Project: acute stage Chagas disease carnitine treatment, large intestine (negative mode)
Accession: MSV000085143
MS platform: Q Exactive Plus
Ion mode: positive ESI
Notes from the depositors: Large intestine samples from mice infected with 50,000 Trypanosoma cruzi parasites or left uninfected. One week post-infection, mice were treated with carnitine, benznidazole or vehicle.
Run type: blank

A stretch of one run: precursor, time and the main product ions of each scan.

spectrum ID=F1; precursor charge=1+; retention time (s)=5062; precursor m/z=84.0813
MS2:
    [55.0549]=1
    [56.0502]=22
    [57.0534]=1
    [57.0706]=1
    [67.0548]=2
    [82.0655]=1
    [84.0812]=100
END

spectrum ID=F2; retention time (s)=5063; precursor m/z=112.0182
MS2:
    [56.9654]=4
    [68.0080]=2
    [69.0453]=8
    [70.0657]=4
    [77.0132]=3
    [79.9970]=12
    [84.0813]=3
    [88.0045]=5
    [89.0023]=100
    [94.0401]=3
    [95.0243]=25
    [95.0607]=3
    [98.0075]=24
    [101.0107]=3
    [112.0179]=7
END

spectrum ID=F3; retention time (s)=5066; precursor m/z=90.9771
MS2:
    [65.0391]=26
    [73.0845]=100
END

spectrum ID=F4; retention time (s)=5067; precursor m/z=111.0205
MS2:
    [56.9654]=14
    [60.0450]=9
    [78.9994]=12
    [79.0182]=12
    [83.0606]=4
    [88.0046]=100
    [97.0097]=21
END

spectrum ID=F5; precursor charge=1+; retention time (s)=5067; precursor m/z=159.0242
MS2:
    [56.9654]=18
    [58.9611]=68
    [64.9779]=2
    [72.0814]=2
    [76.9284]=14
    [76.9334]=55
    [84.9602]=3
    [90.9769]=57
    [94.9437]=13
    [97.9915]=81
    [100.0763]=2
    [106.0415]=6
    [107.0253]=3
    [111.0551]=2
    [115.0470]=13
    [116.0019]=60
    [116.0306]=5
    [116.0486]=5
    [117.9596]=100
    [117.9973]=14
    [125.0541]=3
    [134.0123]=23
    [135.9701]=11
    [136.0081]=26
    [139.0178]=15
    [157.0284]=5
    [159.0240]=10
END

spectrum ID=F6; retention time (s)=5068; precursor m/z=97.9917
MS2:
    [56.9654]=100
    [57.0453]=5
    [70.0656]=6
END

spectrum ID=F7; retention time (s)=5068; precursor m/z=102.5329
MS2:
    [56.9655]=100
    [59.0608]=2
    [61.0080]=4
    [70.0131]=37
    [79.0183]=39
    [88.0232]=5
END

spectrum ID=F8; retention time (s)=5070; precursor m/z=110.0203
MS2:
    [68.9938]=3
    [69.0453]=10
    [72.9377]=4
    [77.9992]=55
    [87.0044]=100
    [90.9480]=3
    [96.0096]=4
    [110.0201]=5
END

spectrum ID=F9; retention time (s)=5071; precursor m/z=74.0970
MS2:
    [56.0502]=41
    [57.0342]=16
    [57.0454]=4
    [57.0705]=1
    [70.0655]=1
    [74.0969]=100
END

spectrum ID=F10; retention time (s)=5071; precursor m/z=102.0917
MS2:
    [56.9655]=100
    [61.0079]=8
    [70.0131]=35
    [79.0183]=41
    [88.0233]=6
END

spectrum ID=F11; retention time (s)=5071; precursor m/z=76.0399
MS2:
    [58.0294]=12
    [58.0658]=100
    [59.0372]=97
    [76.0398]=88
END

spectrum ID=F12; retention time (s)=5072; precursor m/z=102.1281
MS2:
    [56.9654]=100
    [61.0080]=11
    [70.0131]=42
    [79.0183]=52
    [88.0235]=9
    [102.1279]=8
END

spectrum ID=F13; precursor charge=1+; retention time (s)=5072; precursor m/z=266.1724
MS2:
    [56.9655]=23
    [57.0706]=4
    [58.9609]=5
    [58.9752]=3
    [79.9015]=4
    [79.9057]=3
    [84.9597]=4
    [98.9759]=3
    [140.0015]=3
    [214.2612]=4
    [225.0419]=4
    [243.0525]=8
    [243.0897]=7
    [266.1725]=100
END

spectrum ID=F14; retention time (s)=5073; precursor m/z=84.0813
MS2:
    [55.0549]=2
    [56.0501]=22
    [57.0535]=1
    [67.0548]=2
    [69.0578]=1
    [82.0657]=1
    [84.0811]=100
END

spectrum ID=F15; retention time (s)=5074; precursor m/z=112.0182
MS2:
    [56.9654]=3
    [68.0080]=3
    [69.0452]=9
    [70.0656]=6
    [70.9423]=2
    [77.0133]=2
    [79.9970]=11
    [84.0813]=4
    [88.0044]=4
    [89.0023]=100
    [94.0404]=4
    [95.0242]=27
    [95.0607]=3
    [98.0074]=18
    [112.0183]=6
END

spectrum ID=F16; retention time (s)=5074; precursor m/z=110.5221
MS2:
    [56.9655]=10
    [60.0450]=7
    [69.0452]=8
    [72.9375]=2
    [77.9992]=25
    [78.9993]=12
    [79.0183]=10
    [83.0608]=3
    [87.0044]=48
    [88.0046]=100
    [97.0098]=22
    [99.0139]=3
END

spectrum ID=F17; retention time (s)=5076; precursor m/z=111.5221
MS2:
    [56.9654]=19
    [60.0449]=11
    [68.0080]=7
    [69.0452]=7
    [70.0657]=6
    [77.0132]=2
    [78.9994]=20
    [79.0183]=9
    [79.9971]=10
    [83.0608]=3
    [88.0046]=100
    [89.0022]=49
    [95.0243]=14
    [97.0100]=17
    [98.0073]=14
END

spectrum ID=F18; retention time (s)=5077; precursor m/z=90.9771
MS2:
    [50.2756]=23
    [58.8573]=19
    [70.7460]=30
    [70.7494]=26
    [73.0846]=100
END

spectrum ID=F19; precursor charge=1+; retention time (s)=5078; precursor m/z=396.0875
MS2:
    [62.9823]=22
    [104.0085]=11
    [104.9924]=39
    [132.9873]=10
    [144.0395]=10
    [154.9687]=3
    [172.0344]=9
    [198.0499]=2
    [216.0238]=39
    [242.0970]=2
    [268.0780]=2
    [286.0883]=3
    [290.0613]=2
    [336.0654]=100
    [396.0860]=52
END

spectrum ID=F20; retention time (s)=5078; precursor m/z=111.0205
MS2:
    [56.9654]=13
    [60.0450]=7
    [78.9995]=14
    [79.0183]=7
    [83.0606]=5
    [87.0042]=4
    [88.0045]=100
    [97.0098]=18
END

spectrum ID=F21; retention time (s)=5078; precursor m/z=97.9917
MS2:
    [56.9654]=100
    [70.0657]=4
END

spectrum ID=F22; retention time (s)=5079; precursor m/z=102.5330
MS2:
    [56.9654]=100
    [58.0657]=2
    [59.0609]=3
    [61.0078]=4
    [70.0131]=38
    [74.0971]=2
    [79.0183]=36
    [88.0235]=3
END

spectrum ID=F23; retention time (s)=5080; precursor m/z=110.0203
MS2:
    [68.0499]=3
    [69.0452]=14
    [72.9375]=3
    [77.9992]=53
    [83.0608]=3
    [87.0043]=100
    [90.9479]=2
    [93.0448]=2
    [96.0095]=4
    [110.0201]=6
END

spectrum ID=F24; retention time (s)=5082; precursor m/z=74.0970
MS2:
    [56.0501]=45
    [57.0341]=18
    [57.0453]=3
    [57.0704]=1
    [70.0657]=1
    [74.0968]=100
END

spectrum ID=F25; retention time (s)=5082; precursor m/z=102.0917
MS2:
    [56.9654]=100
    [61.0079]=8
    [70.0131]=40
    [79.0183]=38
    [88.0235]=8
    [102.0915]=2
END

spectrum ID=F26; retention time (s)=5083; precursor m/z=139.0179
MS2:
    [56.9654]=100
    [76.0690]=3
    [88.1178]=3
    [97.9915]=18
    [121.0395]=6
END

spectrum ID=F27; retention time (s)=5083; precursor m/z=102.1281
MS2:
    [56.9654]=100
    [61.0077]=6
    [70.0131]=42
    [79.0183]=42
    [88.0235]=8
    [102.1281]=10
END

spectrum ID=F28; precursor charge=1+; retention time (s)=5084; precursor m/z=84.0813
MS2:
    [55.0549]=2
    [56.0501]=22
    [57.0535]=1
    [57.0705]=1
    [67.0548]=2
    [69.0577]=1
    [82.0656]=1
    [84.0811]=100
END

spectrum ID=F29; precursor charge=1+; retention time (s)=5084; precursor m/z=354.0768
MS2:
    [62.9823]=15
    [64.9779]=3
    [72.0812]=3
    [104.0084]=7
    [104.9925]=28
    [132.9871]=94
    [144.0394]=3
    [146.0188]=11
    [172.0340]=4
    [216.0237]=17
    [226.0683]=9
    [244.0788]=36
    [336.0658]=22
    [354.0763]=100
END

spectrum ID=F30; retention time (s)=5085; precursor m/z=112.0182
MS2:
    [56.9654]=4
    [68.0079]=3
    [69.0453]=10
    [70.0657]=5
    [77.0133]=3
    [79.9970]=13
    [84.0812]=3
    [88.0045]=5
    [89.0023]=100
    [94.0403]=4
    [95.0243]=25
    [95.0606]=3
    [98.0075]=20
    [101.0107]=2
    [112.0180]=6
END

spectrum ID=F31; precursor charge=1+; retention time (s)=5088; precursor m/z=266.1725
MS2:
    [56.9655]=24
    [57.0705]=4
    [64.9778]=4
    [73.0363]=3
    [84.9602]=3
    [87.8612]=3
    [93.0894]=3
    [98.9752]=3
    [134.0321]=5
    [243.0532]=14
    [243.0899]=6
    [266.1726]=100
END

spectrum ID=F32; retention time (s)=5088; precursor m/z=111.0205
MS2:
    [56.9654]=13
    [60.0450]=6
    [78.9994]=18
    [79.0183]=9
    [83.0607]=4
    [88.0045]=100
    [97.0098]=23
    [111.0202]=4
END

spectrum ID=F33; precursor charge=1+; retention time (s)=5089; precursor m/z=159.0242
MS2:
    [55.0550]=2
    [56.9654]=18
    [58.9611]=57
    [64.9779]=5
    [72.0449]=2
    [72.0810]=4
    [76.9284]=16
    [76.9334]=56
    [90.9769]=47
    [94.9438]=12
    [97.9916]=84
    [106.0413]=9
    [115.0469]=13
    [116.0019]=63
    [116.0301]=5
    [116.0488]=6
    [117.9595]=100
    [117.9976]=16
    [118.9673]=2
    [134.0123]=20
    [135.9703]=12
    [136.0081]=23
    [139.0176]=16
    [157.0280]=5
    [159.0247]=9
END

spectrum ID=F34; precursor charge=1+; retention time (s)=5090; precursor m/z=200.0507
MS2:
    [55.0549]=4
    [56.9653]=39
    [57.0704]=13
    [58.0659]=40
    [58.9611]=48
    [64.9780]=5
    [67.0548]=4
    [69.0703]=4
    [72.0814]=4
    [74.0966]=4
    [76.9284]=41
    [81.0702]=6
    [84.9599]=14
    [93.0704]=4
    [97.9916]=100
    [98.9755]=19
    [116.0019]=48
    [117.9600]=14
    [117.9975]=58
    [118.9674]=3
    [126.8279]=3
    [130.9657]=4
    [134.0123]=19
    [135.9700]=14
    [136.0081]=70
    [148.9777]=4
    [154.0187]=8
    [156.0800]=4
    [158.9852]=13
    [159.0235]=26
END

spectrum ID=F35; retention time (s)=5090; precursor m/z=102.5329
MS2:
    [56.9654]=100
    [59.0610]=9
    [60.0814]=2
    [61.0077]=3
    [70.0132]=21
    [74.0970]=3
    [79.0183]=32
    [88.0234]=3
END

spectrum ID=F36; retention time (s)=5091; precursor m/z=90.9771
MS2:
    [61.8865]=13
    [65.0391]=31
    [73.0845]=100
END

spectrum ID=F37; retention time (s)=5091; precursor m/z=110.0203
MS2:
    [68.0500]=2
    [68.9938]=2
    [69.0452]=11
    [72.9376]=3
    [77.9992]=50
    [87.0044]=100
    [90.9480]=3
    [93.0451]=2
    [96.0096]=5
    [99.0139]=2
    [110.0202]=4
END

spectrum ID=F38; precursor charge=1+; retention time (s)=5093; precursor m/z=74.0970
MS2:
    [56.0501]=43
    [57.0341]=17
    [57.0453]=3
    [57.0705]=1
    [70.0656]=1
    [74.0969]=100
END

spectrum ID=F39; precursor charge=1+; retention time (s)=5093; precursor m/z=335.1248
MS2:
    [56.9655]=4
    [62.9822]=4
    [64.9779]=8
    [216.9216]=6
    [260.1453]=4
    [300.3373]=4
    [335.1238]=100
END

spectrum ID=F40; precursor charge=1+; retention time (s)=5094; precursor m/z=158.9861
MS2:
    [56.9654]=18
    [58.9611]=55
    [64.9778]=4
    [72.0448]=2
    [72.0814]=3
    [76.9284]=14
    [76.9334]=56
    [84.9596]=2
    [90.9769]=42
    [94.9436]=10
    [97.9915]=86
    [106.0415]=14
    [115.0471]=19
    [116.0019]=53
    [117.9596]=100
    [117.9973]=14
    [134.0124]=20
    [135.9702]=11
    [136.0080]=20
    [139.0177]=15
    [157.0286]=5
    [158.9861]=14
END
